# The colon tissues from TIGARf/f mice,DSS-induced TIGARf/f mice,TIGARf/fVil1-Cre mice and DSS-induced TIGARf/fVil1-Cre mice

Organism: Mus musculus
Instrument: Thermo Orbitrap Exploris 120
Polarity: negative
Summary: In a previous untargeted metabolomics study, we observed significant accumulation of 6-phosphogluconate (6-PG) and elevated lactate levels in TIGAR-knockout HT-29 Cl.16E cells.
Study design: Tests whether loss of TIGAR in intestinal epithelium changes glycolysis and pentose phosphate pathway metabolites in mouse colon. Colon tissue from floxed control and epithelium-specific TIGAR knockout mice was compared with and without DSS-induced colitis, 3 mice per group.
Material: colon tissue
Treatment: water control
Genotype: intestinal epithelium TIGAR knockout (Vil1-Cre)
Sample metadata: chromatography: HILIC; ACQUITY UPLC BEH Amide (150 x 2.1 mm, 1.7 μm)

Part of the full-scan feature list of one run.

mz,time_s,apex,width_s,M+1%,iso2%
175.8654,189,1.9e5,37,-,-
199.9018,189,1.3e5,18,-,-
85.0043,189,1.1e6,2,-,-
184.0102,189,5.3e5,102,11,-
197.9064,189,3.0e5,43,-,-
194.8777,189,2.5e5,46,-,-
793.5347,190,4.8e5,5,-,-
791.5187,190,2.4e5,5,-,-
212.9274,190,2.3e5,43,-,-
773.5395,190,2.1e5,6,72,-
872.5637,190,2.0e5,3,55,-
771.5294,190,1.3e5,2,-,-
788.5450,190,7.6e5,3,48,-
766.5129,190,1.9e5,4,57,50
214.9037,190,1.4e5,39,-,-
722.5129,190,7.4e5,3,46,-
198.9082,190,1.8e5,12,-,-
451.3063,190,1.3e5,6,-,-
374.9917,191,4.4e5,57,-,-
159.1027,191,2.2e5,7,-,-
792.5709,191,2.2e5,4,-,-
121.0295,191,1.1e6,5,-,-
213.9263,191,2.0e5,31,-,-
167.8367,192,1.8e5,4,-,-
218.8765,192,8.2e5,33,-,-
132.8679,192,3.7e5,33,-,-
245.9032,192,3.1e5,43,-,-
203.0327,192,1.7e5,4,-,-
85.0043,192,1.1e6,2,-,-
143.9915,192,1.1e6,43,-,-
246.8951,192,2.7e5,42,-,-
762.5309,192,2.6e5,3,41,-
788.5221,192,2.6e5,2,44,-
266.9153,192,2.8e5,12,-,-
220.8731,192,2.7e5,30,-,-
156.9909,192,2.3e5,50,-,-
764.5430,192,2.1e5,2,35,-
377.9665,192,1.3e5,14,-,-
117.0193,193,4.9e5,3,-,-
201.9970,193,2.6e5,3,-,-
189.0040,193,2.0e5,3,-,-
145.0408,193,1.3e5,15,-,-
89.0244,193,7.1e5,4,-,-
275.0087,193,2.7e5,3,-,-
149.0244,193,2.3e5,11,-,-
359.0142,193,1.8e5,37,-,-
281.0256,193,1.6e5,3,-,-
116.9725,193,5.4e5,14,-,-
199.0224,193,3.5e5,3,-,-
170.8875,193,1.9e5,14,-,-
764.5179,194,3.9e5,3,41,-
71.0139,194,2.8e5,4,-,-
118.9695,194,1.8e5,9,-,-
119.9470,194,8.7e5,26,-,-
766.5400,194,2.1e5,4,34,-
213.9058,194,1.5e5,31,-,-
383.9833,194,1.4e5,18,-,-
762.5061,194,5.7e5,2,44,-
222.9522,195,6.7e5,52,-,-
121.9441,195,2.8e5,31,-,-
94.9251,195,1.6e5,13,-,-
191.8581,195,2.5e5,18,-,-
92.9280,195,2.4e5,14,-,-
231.9436,195,2.0e5,10,-,-
456.9950,195,1.4e5,28,-,-
192.9588,195,9.3e5,41,-,-
167.8369,195,1.9e5,5,-,-
210.9311,196,3.0e5,27,-,-
80.9651,196,4.5e5,1,-,-
738.5077,196,3.2e5,2,46,-
736.4890,196,2.0e5,3,57,-
79.9572,196,2.1e5,2,-,-
206.9746,196,1.8e5,24,-,-
163.8403,197,4.7e5,32,-,-
198.8535,197,1.8e5,29,-,-
213.8831,197,1.4e5,8,-,-
80.9651,197,1.0e6,1,-,-
420.9829,197,1.4e5,4,-,-
405.9849,197,1.7e5,4,-,-
292.8876,197,1.6e5,3,-,-
378.9658,197,1.4e5,4,-,-
244.8970,198,9.1e5,17,-,-
296.8853,198,4.6e5,2,-,-
146.8635,198,4.2e5,26,-,-
434.0030,198,4.0e5,3,-,-
300.8798,198,3.8e5,2,-,-
254.9147,198,3.1e5,3,-,-
164.0176,198,2.5e5,3,-,-
281.9336,198,2.2e5,3,-,-
485.0136,198,2.1e5,4,-,-
548.9852,198,2.0e5,2,-,-
476.2784,198,1.8e5,10,-,-
125.8925,198,1.6e5,7,-,-
547.9888,198,1.6e5,2,-,-
409.0271,198,1.5e5,3,-,-
284.9528,198,1.5e5,3,-,-
257.9094,198,1.4e5,2,-,-
592.9919,198,1.3e5,1,-,-
418.9398,198,1.1e6,2,-,-
445.9589,198,1.0e6,2,18,49
293.8862,198,9.6e5,2,-,-
535.0332,198,8.2e5,2,17,13
190.8593,198,8.0e5,26,-,-
364.9992,198,7.6e5,3,8,12
420.9360,198,7.4e5,2,40,37
419.9377,198,7.3e5,2,-,-
278.9591,198,6.9e5,3,-,-
134.8947,198,5.8e5,3,-,-
298.8820,198,5.6e5,2,-,-
198.9038,198,5.4e5,5,-,-
327.0437,198,4.8e5,2,-,-
79.9575,198,4.5e5,3,-,-
279.9567,198,4.3e5,3,-,-
220.9849,198,4.0e5,3,-,-
318.9082,198,3.9e5,3,-,-
529.0171,198,3.7e5,2,-,-
255.9123,198,3.5e5,3,-,-
721.0411,198,3.5e5,2,-,-
620.0108,198,3.5e5,2,20,22
344.9287,198,2.8e5,3,-,-
431.0284,198,2.6e5,3,-,-
305.0313,198,2.5e5,3,-,-
551.0073,198,2.5e5,2,-,-
613.9935,198,2.5e5,2,-,-
219.8754,198,2.5e5,15,-,-
546.9890,198,2.3e5,2,-,-
317.9103,198,2.3e5,3,-,-
715.0255,198,2.1e5,2,-,-
699.0581,198,2.1e5,2,-,-
137.0067,198,1.9e5,1,-,-
164.0149,198,1.9e5,3,-,-
635.9852,198,1.8e5,3,-,-
260.9086,198,1.8e5,3,-,-
295.8829,198,1.8e5,2,-,-
136.8917,198,1.7e5,3,-,-
290.8916,198,1.5e5,3,-,-
491.9619,198,1.5e5,3,-,-
302.8776,198,1.5e5,2,-,-
513.0327,198,1.4e5,3,-,-
800.0010,198,1.4e5,2,-,-
512.9639,198,1.4e5,3,-,-
737.0154,198,1.3e5,2,-,-
217.8782,198,6.8e5,13,-,-
403.0103,198,5.3e5,4,-,-
326.9566,198,5.0e5,3,-,-
323.9821,198,4.7e5,4,-,-
427.9865,198,3.9e5,3,-,-
214.7832,198,3.3e5,24,-,-
425.0123,198,3.1e5,3,-,-
296.9629,198,3.1e5,3,-,-
256.9108,198,2.5e5,3,-,-
222.8743,198,2.2e5,14,-,-
224.8711,198,2.0e5,7,-,-
507.0157,198,1.9e5,3,-,-
677.0762,198,1.8e5,2,-,-
185.0002,198,1.8e5,3,-,-
327.0248,198,1.7e5,4,-,-
262.9054,198,1.6e5,3,-,-
161.9137,198,1.5e5,3,-,-
740.5224,198,1.3e5,3,-,-
263.9698,198,2.7e5,4,-,-
280.9543,198,2.7e5,3,-,-
518.9808,198,2.6e5,3,-,-
308.9832,198,2.5e5,3,-,-
173.8821,198,2.3e5,11,-,-
406.9843,198,2.1e5,3,-,-
319.9063,198,1.7e5,3,-,-
310.9791,198,1.7e5,3,-,-
442.9841,198,1.7e5,3,-,-
468.1287,198,1.3e5,2,-,-
171.8852,199,7.4e5,12,-,-
192.8563,199,5.4e5,27,-,-
165.8374,199,4.8e5,30,-,-
171.8345,199,4.2e5,24,-,-
299.9373,199,1.6e5,4,-,-
144.8664,199,6.0e5,27,-,-
257.0780,200,8.8e5,3,13,-
85.0043,200,8.8e5,1,-,-
167.8368,200,2.0e5,3,-,-
293.0547,200,1.6e5,3,-,-
153.9816,200,4.0e5,6,-,-
176.9810,200,1.6e5,35,-,-
249.0881,200,2.7e5,3,-,-
301.9807,200,2.6e5,13,-,-
204.0000,200,2.4e5,40,-,-
195.9333,201,4.4e5,12,-,-
194.9557,201,3.1e5,39,-,-
231.9437,201,2.5e5,12,-,-
198.9080,201,2.4e5,10,-,-
238.0489,201,1.9e5,3,-,-
305.0230,202,1.8e5,11,-,-
112.0405,202,4.3e5,3,-,-
220.8732,202,2.8e5,11,-,-
127.9990,202,2.3e5,3,-,-
182.9301,202,1.4e5,28,-,-
247.8923,202,6.1e5,10,-,-
274.9617,202,1.6e5,24,-,-
246.8951,203,2.1e5,9,-,-
218.0307,203,1.6e5,8,-,-
197.9064,204,2.2e5,10,-,-
127.9990,204,2.8e5,5,-,-
197.9302,204,1.7e5,12,-,-
189.8615,204,3.5e5,18,-,-
266.9154,205,3.6e5,9,-,-
123.9021,205,1.8e5,25,-,-
140.9864,208,2.0e5,28,-,-
112.9856,209,4.2e5,5,-,-
89.0244,209,3.7e5,7,-,-
117.0192,209,2.1e5,5,-,-
245.9868,209,2.1e5,4,-,-
134.8947,210,4.0e5,9,-,-
161.0092,210,2.5e5,4,-,-
136.8917,210,1.4e5,9,-,-
129.0558,213,2.9e5,4,-,-
124.0404,213,2.5e5,12,-,-
115.0401,213,3.5e5,7,-,-
226.0721,213,3.4e5,10,-,-
112.9856,213,4.8e5,3,-,-
408.1144,214,2.3e5,3,-,-
173.8315,214,4.0e5,29,-,-
154.0510,214,3.1e5,11,-,-
305.1073,214,2.0e5,12,-,-
287.0967,214,3.6e5,10,15,-
212.7858,214,1.5e5,25,-,-
216.7806,215,3.1e5,23,-,-
175.8284,215,1.7e5,24,-,-
171.8308,215,1.6e5,6,-,-
116.9285,215,2.7e5,1,-,-
218.7784,215,1.5e5,25,-,-
303.2330,215,4.4e5,2,22,-
234.9143,215,1.6e5,3,-,-
555.2724,217,1.5e5,2,25,-
221.8006,217,1.4e5,5,-,-
124.9716,217,2.3e5,17,-,-
191.0826,217,3.7e5,3,10,-
123.9021,217,2.6e5,11,-,-
112.9856,218,5.3e5,4,-,-
278.0783,218,2.3e5,3,14,-
223.7982,218,1.8e5,5,-,-
279.2330,218,6.3e5,3,17,-
418.0963,218,3.6e5,8,17,-
204.1241,218,1.6e5,2,-,-
425.1045,218,1.4e5,3,-,-
556.3040,218,1.4e5,4,34,-
242.2126,219,1.3e5,2,-,-
552.2731,219,3.3e5,3,33,-
458.3483,219,1.5e5,3,30,-
528.2731,220,9.5e5,3,26,-
247.8923,220,3.4e5,5,-,-
266.9153,220,1.5e5,5,-,-
245.9032,220,1.3e5,4,-,-
761.5812,220,5.0e5,3,42,13
253.2173,220,3.8e5,4,21,-
759.5659,220,2.0e5,3,42,-
216.8804,221,9.3e5,5,-,-
190.8593,221,5.8e5,5,-,-
218.8765,221,5.2e5,5,-,-
506.2888,221,3.7e5,3,29,-
171.8852,221,3.2e5,5,-,-
217.8782,221,2.8e5,5,-,-
163.8403,221,4.6e5,7,-,-
144.8664,221,4.4e5,5,-,-
216.7806,221,2.4e5,5,9,55
244.8970,221,2.3e5,4,-,-
407.2798,221,9.9e5,3,25,3
467.3012,221,5.0e5,3,31,-
201.8478,221,4.0e5,6,-,-
220.8732,221,1.7e5,4,-,-
212.7858,221,1.4e5,4,-,-
192.8563,221,3.7e5,5,-,-
214.7831,221,2.9e5,5,-,-
175.8284,221,1.7e5,5,-,-
165.8374,222,4.6e5,7,-,-
146.8635,222,3.1e5,5,-,-
176.8260,222,6.8e5,8,-,-
120.0316,222,3.4e5,1,-,-
483.2725,222,1.9e5,3,26,-
111.0200,223,5.9e5,1,-,-
227.2016,223,5.4e5,3,17,-
124.9715,223,3.4e5,2,-,-
116.9286,223,3.0e5,8,-,-
112.0515,223,2.0e5,1,-,-
111.0200,224,1.0e6,2,5,3
325.0653,224,7.3e5,2,14,-
110.0248,224,6.6e5,2,7,7
189.0669,224,3.5e5,2,-,-
153.0306,224,3.2e5,2,-,-
152.0353,224,3.1e5,3,9,-
328.0399,224,2.1e5,3,-,-
357.0545,224,1.8e5,2,-,-
301.0208,224,1.8e5,3,-,-
112.9856,224,6.9e5,5,-,-
94.9808,224,5.7e5,8,-,-
367.0448,224,2.6e5,3,18,-
140.0353,224,1.6e5,2,-,-
347.0469,224,1.6e5,2,-,-
180.0338,224,1.3e5,2,-,-
225.1860,224,1.9e5,4,17,-
326.1107,225,9.8e5,3,14,-
112.0517,225,7.7e5,3,-,-
329.0852,225,1.5e5,3,-,-
81.9471,226,5.4e5,1,-,-
167.8369,226,5.9e5,3,-,-
134.8652,226,5.3e5,27,-,-
169.8340,227,7.9e5,3,-,-
171.8310,227,3.2e5,2,-,-
819.5238,227,1.6e5,3,49,-
602.3461,227,2.5e5,3,35,-
123.9021,227,2.4e5,10,-,-
798.4502,227,1.9e5,3,-,-
795.4331,227,1.7e5,3,-,-
585.3525,227,1.5e5,3,41,-
638.4403,227,1.4e5,2,-,-
82.3891,227,8.5e5,2,-,-
81.9471,227,7.2e5,2,-,-
79.4974,227,4.3e5,3,-,-
120.0316,227,4.0e5,8,-,-
825.4705,227,2.9e5,3,43,-
82.0586,227,2.8e5,3,-,-
723.5034,227,2.1e5,3,64,18
558.3335,227,1.3e5,3,-,-
664.3814,227,1.3e5,3,-,-
79.3869,228,6.2e5,3,-,-
677.4952,228,3.3e5,3,46,-
79.6088,228,1.8e5,3,-,-
757.4231,228,2.3e5,3,41,107
428.0864,228,4.8e5,8,17,-
565.3621,228,2.9e5,3,38,-
167.8776,228,2.9e5,111,-,-
169.8777,228,2.7e5,90,-,-
203.0872,228,2.0e5,5,-,-
82.5005,228,1.9e5,3,-,-
539.3546,228,1.4e5,3,-,-
813.5350,229,3.7e5,2,47,-
129.0193,229,3.0e5,3,-,-
636.4243,229,1.6e5,3,29,-
508.3406,229,1.3e5,3,-,-
220.0088,229,6.3e5,2,-,-
124.9716,229,2.9e5,11,-,-
192.9899,229,2.3e5,3,-,-
658.3954,229,1.3e5,1,-,-
580.3620,229,8.0e5,3,30,-
119.9470,229,5.5e5,2,-,-
293.0517,229,4.6e5,2,-,-
538.3515,229,3.5e5,3,-,-
92.0254,229,2.6e5,2,-,-
293.0204,229,2.5e5,2,-,-
217.0341,229,2.4e5,3,-,-
232.9993,229,2.0e5,2,-,-
92.9280,229,1.6e5,3,-,-
315.0024,229,1.5e5,3,-,-
136.0286,229,1.4e5,2,-,-
207.9533,229,4.3e5,3,-,-
121.9441,229,2.2e5,2,-,-
610.4082,229,1.7e5,3,35,-
136.8917,230,2.3e5,3,-,-
199.1703,230,1.5e5,4,-,-
101.0244,230,1.4e5,3,-,-
578.3463,230,6.0e5,3,29,-
557.3208,230,3.8e5,3,-,-
197.8522,231,7.9e5,2,7,60
195.8552,231,6.3e5,2,-,-
176.8260,231,4.5e5,5,-,-
608.3934,231,3.8e5,3,34,-
636.3491,231,2.5e5,3,-,-
171.8343,231,1.9e5,2,-,-
596.3935,231,1.9e5,3,34,-
201.8478,231,1.8e5,2,-,-
537.3309,231,6.1e5,3,28,-
480.3092,231,3.8e5,3,-,-
530.3017,231,2.8e5,3,-,-
626.3461,231,2.4e5,3,37,-
606.3779,232,2.5e5,3,30,-
802.4835,232,2.0e5,2,-,-
585.3522,232,8.8e5,3,28,7
558.3335,232,7.8e5,3,28,34
664.3805,232,7.3e5,3,39,-
740.3702,232,2.3e5,3,45,-
466.0905,232,2.1e5,2,64,-
552.3304,232,1.6e5,3,31,-
508.3405,232,8.7e5,3,29,6
604.3618,232,4.4e5,3,29,-
640.3358,232,1.7e5,3,27,-
610.3726,233,1.4e5,2,40,-
568.3621,234,1.1e6,3,34,7
563.3469,234,4.2e5,3,33,-
268.9198,234,2.0e5,3,-,-
556.3181,234,2.0e5,2,-,-
245.8948,234,7.0e5,2,-,-
216.8804,234,3.9e5,3,-,-
163.8403,234,3.6e5,2,-,-
171.8309,234,3.1e5,20,-,-
165.8373,234,3.1e5,5,-,-
218.8765,234,2.7e5,3,-,-
190.8592,234,2.5e5,2,-,-
506.3253,234,2.5e5,3,33,-
583.3366,234,2.2e5,2,41,-
144.8664,234,2.1e5,2,-,-
662.3650,234,2.0e5,2,36,-
192.8563,234,1.7e5,2,-,-
